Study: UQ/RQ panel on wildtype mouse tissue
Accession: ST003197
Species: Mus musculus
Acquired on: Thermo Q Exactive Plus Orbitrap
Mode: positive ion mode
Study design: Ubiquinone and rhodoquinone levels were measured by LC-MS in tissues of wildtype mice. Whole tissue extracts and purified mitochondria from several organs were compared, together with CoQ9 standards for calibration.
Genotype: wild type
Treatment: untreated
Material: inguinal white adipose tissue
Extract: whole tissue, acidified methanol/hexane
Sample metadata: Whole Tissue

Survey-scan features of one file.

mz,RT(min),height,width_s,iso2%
699.5,4.79,1.4e5,4,22
652.6,4.79,8.6e4,4,12
687.6,4.79,7.0e4,4,-
825.6,4.79,5.7e4,4,-
601.5,4.79,5.4e4,3,-
925.7,4.80,1.1e5,12,-
673.5,4.80,8.5e4,4,-
935.7,4.81,4.4e5,4,-
930.8,4.81,1.6e5,4,-
904.8,4.81,1.5e5,9,-
951.7,4.81,9.4e4,5,-
806.7,4.81,6.9e4,9,-
853.6,4.81,6.0e4,14,-
875.7,4.82,1.0e5,9,-
646.6,4.83,2.0e5,6,-
620.6,4.83,6.9e4,4,16
602.6,4.83,5.4e4,10,-
905.7,4.84,1.3e5,7,-
949.7,4.84,6.7e4,14,-
612.6,4.84,6.4e4,4,-
823.7,4.85,1.2e5,6,-
832.7,4.85,1.2e5,17,-
790.7,4.85,1.1e5,4,-
795.6,4.85,9.8e4,4,-
764.6,4.85,9.2e4,4,-
769.6,4.85,8.4e4,4,-
704.6,4.85,5.8e4,2,-
884.7,4.86,3.3e5,9,-
858.7,4.86,2.2e5,17,-
863.7,4.86,1.9e5,8,-
849.7,4.86,1.6e5,6,-
797.7,4.86,5.9e4,9,-
611.6,4.87,5.5e4,5,-
601.5,4.87,5.2e4,4,-
804.7,4.87,4.9e4,16,-
959.7,4.89,8.9e4,7,-
985.8,4.89,5.0e4,5,-
607.5,4.89,4.9e4,3,-
610.6,4.90,1.9e5,5,-
665.5,4.90,4.9e4,2,-
998.3,4.91,1.1e5,3,-
660.6,4.91,7.4e4,5,16
753.5,4.91,6.5e4,4,15
601.5,4.91,6.0e4,2,-
638.7,4.91,5.2e4,6,-
711.5,4.92,1.3e5,2,-
835.7,4.92,8.2e4,3,-
906.8,4.92,8.0e4,5,-
732.6,4.92,7.6e4,3,-
612.6,4.92,6.9e4,2,-
603.5,4.93,2.6e5,4,14
610.6,4.93,2.0e5,4,-
611.2,4.93,1.5e5,2,-
706.6,4.94,3.6e5,3,16
727.5,4.94,2.9e5,4,21
712.6,4.94,1.1e5,4,-
680.6,4.95,2.5e5,4,13
701.5,4.95,2.1e5,4,24
685.5,4.95,1.6e5,4,15
837.7,4.95,1.3e5,7,-
601.5,4.95,1.2e5,4,-
634.6,4.95,7.9e4,4,23
799.7,4.95,7.7e4,9,-
647.5,4.95,7.1e4,5,-
689.6,4.95,5.0e4,3,-
891.7,4.96,7.5e5,7,-
917.7,4.96,5.6e5,6,-
865.7,4.96,5.3e5,9,-
877.7,4.96,3.4e5,5,-
907.7,4.96,3.4e5,10,-
839.7,4.96,2.7e5,10,-
834.7,4.96,2.2e5,10,-
857.7,4.96,1.8e5,3,-
813.7,4.96,1.0e5,10,-
750.4,4.96,5.0e4,3,-
937.7,4.97,8.9e5,4,-
886.7,4.97,7.3e5,8,-
613.2,4.97,4.8e5,2,15
860.7,4.97,4.7e5,9,-
851.7,4.97,4.5e5,7,-
932.8,4.97,2.8e5,3,-
825.7,4.97,2.5e5,9,-
808.7,4.97,9.0e4,10,-
806.7,4.97,5.2e4,9,-
610.2,4.98,3.2e6,4,-
612.2,4.98,1.4e6,6,15
911.7,4.98,1.1e6,4,-
906.8,4.98,3.3e5,4,-
631.1,4.98,3.1e5,3,-
953.7,4.98,1.8e5,4,-
633.1,4.98,1.5e5,2,22
611.6,4.98,7.7e4,6,-
881.7,4.99,2.8e5,10,-
927.7,4.99,2.3e5,4,-
901.7,4.99,8.3e4,17,-
610.2,5.00,2.7e6,4,-
612.2,5.00,1.2e6,4,-
638.7,5.00,5.8e4,4,-
621.5,5.00,5.6e4,5,-
848.7,5.01,6.0e4,15,-
874.8,5.02,1.1e5,10,-
900.8,5.02,9.6e4,8,-
957.7,5.02,7.2e4,24,-
792.7,5.02,5.4e4,6,-
648.6,5.05,3.3e5,6,13
836.7,5.05,1.7e5,3,-
685.5,5.05,8.8e4,5,-
967.8,5.05,6.2e4,12,-
862.8,5.06,5.1e5,3,-
630.6,5.06,2.2e5,4,-
962.8,5.06,7.2e4,18,-
630.6,5.07,2.3e5,8,-
854.7,5.07,2.0e5,3,-
610.6,5.08,1.9e5,2,-
600.5,5.08,6.8e4,4,-
815.7,5.08,6.4e4,4,-
638.7,5.08,6.3e4,4,-
603.5,5.09,2.6e5,4,15
632.6,5.09,1.7e5,4,-
961.7,5.09,8.2e4,15,-
612.6,5.09,7.4e4,14,-
810.7,5.09,6.0e4,12,-
610.6,5.10,1.9e5,4,-
622.6,5.10,1.1e5,6,15
862.8,5.11,7.0e5,9,-
755.6,5.11,8.9e4,4,-
606.6,5.11,8.4e4,3,-
845.7,5.11,7.6e4,11,-
734.6,5.11,6.1e4,4,22
867.7,5.12,8.5e5,7,-
889.8,5.12,5.6e5,10,-
841.7,5.12,3.2e5,13,-
836.7,5.12,2.8e5,8,15
601.5,5.12,1.2e5,9,-
708.6,5.12,8.6e4,6,-
815.7,5.12,7.9e4,9,-
730.6,5.12,7.3e4,6,-
713.6,5.12,7.0e4,6,-
827.7,5.13,2.4e5,7,-
600.5,5.13,5.9e4,4,-
931.7,5.14,1.2e5,9,-
919.7,5.16,1.0e6,7,-
879.8,5.16,5.1e5,7,-
729.5,5.16,1.1e5,6,-
893.7,5.17,1.5e6,9,-
888.8,5.17,1.0e6,10,-
853.7,5.17,6.9e5,7,-
935.7,5.17,5.8e5,9,-
865.7,5.17,3.6e5,8,-
828.7,5.17,1.6e5,9,-
601.5,5.17,1.3e5,7,-
703.5,5.17,8.8e4,4,29
682.6,5.17,6.3e4,4,-
687.6,5.17,6.2e4,4,-
909.7,5.18,9.2e5,10,-
914.8,5.18,8.0e5,9,-
883.7,5.18,5.0e5,12,-
617.5,5.18,6.6e4,4,-
939.8,5.19,4.8e5,5,-
955.7,5.19,1.1e5,5,-
835.7,5.19,8.0e4,5,-
934.8,5.19,6.8e4,4,-
913.8,5.20,6.9e5,5,-
929.7,5.20,1.5e5,4,-
946.8,5.22,4.9e4,11,-
902.8,5.23,1.7e5,6,-
850.8,5.23,9.8e4,6,-
906.8,5.23,6.1e4,7,-
876.8,5.24,2.3e5,6,-
942.8,5.24,1.2e5,22,-
943.7,5.25,1.5e5,7,-
963.7,5.25,1.4e5,4,-
702.4,5.25,9.3e4,17,-
614.6,5.25,7.7e4,62,-
620.5,5.25,7.1e4,3,-
618.6,5.25,7.1e4,6,-
969.8,5.25,5.8e4,25,-
612.6,5.26,8.5e4,6,-
631.6,5.26,7.8e4,2,-
620.6,5.26,5.5e4,3,-
663.5,5.27,2.1e5,3,-
636.6,5.27,7.5e4,7,-
669.4,5.27,6.7e4,50,-
638.7,5.28,5.3e4,5,-
873.8,5.29,1.4e5,9,-
616.6,5.29,1.3e5,4,-
684.2,5.30,1.3e6,2,-
869.7,5.31,1.2e6,9,-
864.8,5.31,8.5e5,8,-
885.7,5.31,6.4e5,9,-
601.5,5.31,3.2e5,6,-
843.7,5.31,3.0e5,9,-
838.8,5.31,2.0e5,4,-
705.1,5.31,1.7e5,2,-
859.7,5.31,1.6e5,8,-
829.7,5.31,1.6e5,8,16
847.7,5.31,1.2e5,4,-
848.7,5.31,1.1e5,7,-
686.2,5.32,9.6e5,3,20
615.6,5.32,3.1e5,10,-
874.8,5.32,1.1e5,9,-
612.6,5.32,6.8e4,3,-
684.2,5.33,1.9e6,4,-
881.7,5.33,3.9e5,15,-
638.7,5.33,5.3e4,3,-
895.7,5.34,1.9e6,7,-
921.8,5.34,1.2e6,10,-
890.8,5.34,1.2e6,9,-
911.7,5.34,1.0e6,12,-
916.8,5.34,7.5e5,10,-
937.7,5.34,6.8e5,10,-
855.7,5.35,4.9e5,10,17
838.8,5.35,1.8e5,4,-
616.6,5.35,1.3e5,9,-
634.6,5.35,7.1e4,2,-
918.8,5.37,2.8e5,16,-
631.6,5.37,7.1e4,10,-
628.4,5.38,7.4e4,5,-
867.7,5.41,5.6e5,8,-
862.8,5.41,3.2e5,8,-
883.7,5.41,2.7e5,12,-
612.6,5.41,6.7e4,7,-
651.6,5.41,4.9e4,4,-
893.7,5.42,8.8e5,6,-
914.8,5.42,3.6e5,7,-
634.6,5.42,8.6e4,6,-
836.7,5.42,8.1e4,5,-
947.8,5.42,6.3e4,18,-
919.7,5.44,7.1e5,7,-
888.8,5.44,5.1e5,8,-
617.5,5.44,5.2e4,2,-
699.6,5.45,6.5e4,6,-
650.6,5.46,1.6e5,4,11
632.6,5.46,1.3e5,7,-
930.8,5.46,7.6e4,6,-
951.7,5.47,9.2e4,7,-
838.8,5.47,7.6e4,3,-
944.8,5.48,2.0e5,5,-
904.8,5.48,1.3e5,7,-
965.7,5.49,3.0e5,5,-
949.7,5.49,1.2e5,5,-
878.8,5.51,1.1e5,10,24
602.5,5.51,6.8e4,3,-
702.4,5.51,5.7e4,6,-
601.5,5.54,1.7e5,9,-
816.7,5.54,6.6e4,3,11
612.6,5.55,7.2e4,11,22
603.5,5.56,2.2e5,11,-
837.6,5.56,1.1e5,5,-
876.8,5.56,9.1e4,10,-
811.6,5.56,5.8e4,6,-
915.7,5.58,5.8e5,7,-
899.7,5.58,4.2e5,9,-
889.7,5.58,3.6e5,7,-
868.7,5.58,3.5e5,7,-
872.7,5.58,3.0e5,4,-
863.6,5.58,1.5e5,8,-
842.7,5.58,1.3e5,7,-
847.7,5.58,8.6e4,6,-
871.7,5.61,6.0e5,10,-
887.7,5.61,2.7e5,11,-
839.7,5.61,5.1e4,12,-
866.8,5.62,2.7e5,10,-
923.8,5.63,6.6e5,13,-
883.8,5.63,8.5e4,6,-
604.5,5.63,8.3e4,12,-
914.7,5.64,3.2e5,12,-
918.8,5.64,2.9e5,9,-
940.7,5.64,2.3e5,18,-
601.5,5.64,1.8e5,5,-
845.7,5.64,8.7e4,5,-
892.8,5.65,4.4e5,12,-
857.8,5.65,1.0e5,18,16
897.8,5.66,1.0e6,4,-
604.6,5.68,5.0e4,3,-
922.8,5.69,3.0e5,12,-
916.8,5.69,1.9e5,7,-
845.7,5.69,7.3e4,4,-
890.8,5.70,2.6e5,9,-
943.7,5.70,8.4e4,8,-
612.6,5.70,8.1e4,5,-
686.4,5.70,5.0e4,38,-
864.8,5.72,1.2e5,9,-
921.8,5.74,5.2e5,13,-
919.8,5.76,6.2e4,3,-
680.5,5.77,6.4e4,34,-
967.7,5.79,3.9e5,6,-
946.8,5.80,2.2e5,6,-
925.7,5.81,3.3e5,9,-
951.7,5.81,2.5e5,6,-
941.7,5.82,4.7e5,11,-
875.7,5.84,3.6e5,2,-
849.7,5.84,1.7e5,2,-
663.5,5.87,2.1e5,17,-
625.4,5.87,1.0e5,47,8
612.6,5.87,8.3e4,4,-
669.4,5.87,6.4e4,78,-
891.7,5.88,8.4e5,11,-
901.7,5.88,6.3e5,4,-
865.7,5.88,3.9e5,4,-
853.7,5.88,6.7e4,11,-
896.8,5.90,6.8e5,8,-
870.8,5.90,5.5e5,10,-
875.7,5.90,5.5e5,7,20
844.7,5.90,2.8e5,4,24
600.5,5.90,5.7e4,5,-
901.7,5.91,7.4e5,5,23
849.7,5.91,2.7e5,4,20
818.7,5.91,9.2e4,6,23
879.8,5.91,7.2e4,9,-
917.7,5.92,1.1e6,9,-
823.7,5.92,9.6e4,7,17
839.7,5.93,1.3e5,9,-
758.2,5.97,1.0e6,6,-
760.2,5.97,6.1e5,4,23
685.4,5.99,1.0e5,24,-
779.2,5.99,9.2e4,5,-
781.2,5.99,6.6e4,6,24
612.6,5.99,6.2e4,7,-
845.7,5.99,5.8e4,2,-
612.6,6.02,5.1e4,4,-
953.8,6.03,8.1e4,10,-
923.8,6.06,2.4e5,17,-
668.6,6.08,6.6e4,4,-
668.6,6.12,8.6e4,2,-
884.7,6.12,6.0e4,41,-
889.7,6.13,9.5e4,10,-
879.7,6.14,1.4e5,8,-
863.7,6.14,9.0e4,6,-
906.7,6.14,8.9e4,8,-
858.8,6.14,7.5e4,6,-
853.7,6.14,6.6e4,7,-
620.4,6.14,6.2e4,4,-
640.6,6.15,1.2e5,11,-
603.5,6.16,8.0e4,2,-
610.6,6.17,6.9e4,12,-
612.6,6.18,6.9e4,9,-
620.4,6.18,6.1e4,6,-
931.7,6.18,5.5e4,27,-
702.4,6.18,5.0e4,12,-
943.7,6.19,3.3e5,15,-
969.7,6.19,2.0e5,8,-
668.6,6.19,1.5e5,7,-
927.7,6.20,2.1e5,17,-
953.8,6.20,1.4e5,6,-
948.8,6.20,9.5e4,7,-
873.8,6.22,8.0e4,3,-
877.7,6.23,2.7e5,3,-
851.7,6.26,1.2e5,3,-
919.7,6.29,1.1e6,7,-
898.8,6.29,7.2e5,7,27
903.7,6.29,6.9e5,10,21
872.8,6.29,5.6e5,4,-
601.5,6.30,2.0e5,5,-
874.8,6.31,1.4e5,6,-
881.8,6.31,6.0e4,6,-
894.7,6.34,6.1e5,11,-
841.7,6.34,8.6e4,5,-
855.8,6.34,6.2e4,11,-
873.8,6.35,4.1e5,11,9
846.8,6.35,2.9e5,7,22
851.7,6.35,2.8e5,10,19
877.7,6.36,6.2e5,12,20
685.4,6.37,6.8e4,2,-
638.6,6.37,5.5e4,3,-
893.7,6.38,1.0e6,13,-
919.7,6.38,7.2e5,6,-
867.7,6.38,4.2e5,12,-
895.7,6.38,3.1e5,15,-
841.7,6.39,1.3e5,7,26
825.7,6.39,9.0e4,7,-
820.7,6.39,7.1e4,8,23
612.6,6.39,6.6e4,4,-
668.6,6.42,1.2e5,11,-
638.6,6.43,8.3e4,4,-
668.6,6.46,1.5e5,2,-
612.6,6.46,5.7e4,6,-
955.8,6.49,5.3e4,16,-
696.7,6.50,1.1e5,9,-
945.7,6.51,1.6e5,12,-
685.4,6.51,7.4e4,25,18
971.7,6.51,6.0e4,20,-
925.8,6.51,5.5e4,8,-
669.6,6.52,7.8e4,15,-
929.8,6.53,1.1e5,11,-
933.7,6.55,9.6e4,26,-
612.6,6.55,6.3e4,12,-
603.5,6.55,6.3e4,10,-
696.7,6.56,1.1e5,3,-
610.6,6.56,6.4e4,17,-
668.6,6.57,1.7e5,7,-
907.7,6.59,2.2e5,11,-
891.7,6.59,1.8e5,12,-
886.8,6.59,8.5e4,7,-
881.7,6.60,1.8e5,9,-
865.7,6.60,1.5e5,7,-
860.8,6.60,8.0e4,7,-
639.6,6.62,6.7e4,11,-
696.7,6.64,1.4e5,3,-
668.6,6.66,1.8e5,6,11
